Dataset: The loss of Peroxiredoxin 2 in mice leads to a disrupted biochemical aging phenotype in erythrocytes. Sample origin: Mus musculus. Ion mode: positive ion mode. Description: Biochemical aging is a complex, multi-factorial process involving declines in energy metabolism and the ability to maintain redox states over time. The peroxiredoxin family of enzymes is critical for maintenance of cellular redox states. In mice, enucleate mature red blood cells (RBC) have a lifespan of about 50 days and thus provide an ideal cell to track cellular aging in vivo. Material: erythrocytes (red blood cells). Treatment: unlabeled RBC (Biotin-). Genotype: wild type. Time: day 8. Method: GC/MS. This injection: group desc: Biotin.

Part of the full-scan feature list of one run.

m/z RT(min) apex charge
50.4 6.19 9.3e4 -
264.5 6.19 8.9e4 -
277.1 6.19 8.4e4 -
125.9 6.19 7.9e4 -
53.1 6.19 7.7e4 -
83.0 6.19 7.4e4 -
266.0 6.19 6.7e4 -
67.0 6.19 5.9e4 -
204.1 6.19 3.0e5 -
90.0 6.19 3.0e5 -
122.0 6.19 2.7e5 -
254.2 6.19 2.5e5 -
188.3 6.19 2.5e5 -
56.1 6.19 2.4e5 -
287.1 6.19 2.2e5 -
161.2 6.19 2.1e5 -
63.1 6.19 2.1e5 -
129.3 6.19 2.1e5 -
69.1 6.19 2.0e5 -
175.1 6.19 1.9e5 -
113.0 6.19 1.9e5 -
289.6 6.19 1.9e5 -
288.0 6.19 1.8e5 -
160.4 6.19 1.8e5 -
239.1 6.19 1.6e5 -
288.7 6.19 1.6e5 -
143.1 6.19 1.5e5 -
278.7 6.19 1.5e5 -
66.1 6.19 1.4e5 -
186.7 6.19 1.4e5 -
164.1 6.19 1.3e5 -
277.8 6.19 1.3e5 -
252.2 6.19 1.2e5 -
51.1 6.19 1.0e5 -
305.9 6.19 9.6e4 -
99.0 6.19 9.1e4 -
95.1 6.19 8.7e4 -
52.1 6.19 7.9e4 -
241.1 6.19 7.4e4 -
112.2 6.19 7.4e4 -
387.2 6.19 6.6e4 -
219.0 6.19 6.5e4 -
68.0 6.19 5.9e4 -
79.0 6.19 2.5e5 -
96.0 6.19 1.2e5 -
218.2 6.19 8.2e4 -
80.0 6.19 7.8e4 -
62.5 6.19 6.1e4 -
157.2 6.20 7.1e4 -
64.8 6.20 6.5e4 -
146.3 6.21 1.5e5 -
159.7 6.22 1.8e5 -
56.2 6.22 1.2e5 -
84.2 6.22 7.7e4 -
99.7 6.22 1.6e5 -
144.2 6.22 1.1e5 -
98.5 6.22 9.1e4 -
145.4 6.22 6.5e4 -
128.1 6.22 2.5e5 -
100.2 6.23 2.7e5 -
169.7 6.23 2.0e5 -
171.1 6.23 1.3e5 -
127.3 6.23 9.0e4 -
66.2 6.23 6.1e4 -
142.9 6.24 6.2e4 -
116.0 6.24 6.3e4 -
77.3 6.25 1.8e5 -
190.3 6.26 6.6e4 -
119.9 6.28 7.1e4 -
209.2 6.28 7.0e4 -
149.2 6.28 6.8e4 -
300.1 6.31 8.7e4 -
267.0 6.31 6.6e4 -
189.2 6.32 8.6e4 -
221.2 6.32 8.4e4 1
149.2 6.32 7.5e4 -
72.4 6.32 1.4e5 -
120.2 6.32 6.7e4 -
341.1 6.32 6.5e4 -
191.0 6.35 8.3e4 -
193.1 6.36 9.0e4 -
146.5 6.36 1.4e5 -
120.0 6.36 6.1e4 -
158.1 6.38 2.2e5 1
96.1 6.39 9.7e4 -
151.1 6.40 1.1e5 -
188.2 6.40 7.2e4 -
316.0 6.40 1.8e5 1
266.0 6.40 7.2e4 -
174.0 6.40 7.1e4 -
205.0 6.41 8.3e4 -
342.2 6.41 5.9e4 -
76.1 6.41 9.2e4 -
148.2 6.42 1.2e5 -
281.1 6.42 1.2e5 -
100.2 6.42 8.9e4 -
70.8 6.42 6.1e4 -
140.1 6.42 2.0e5 -
58.2 6.42 6.8e4 -
131.1 6.42 6.8e4 -
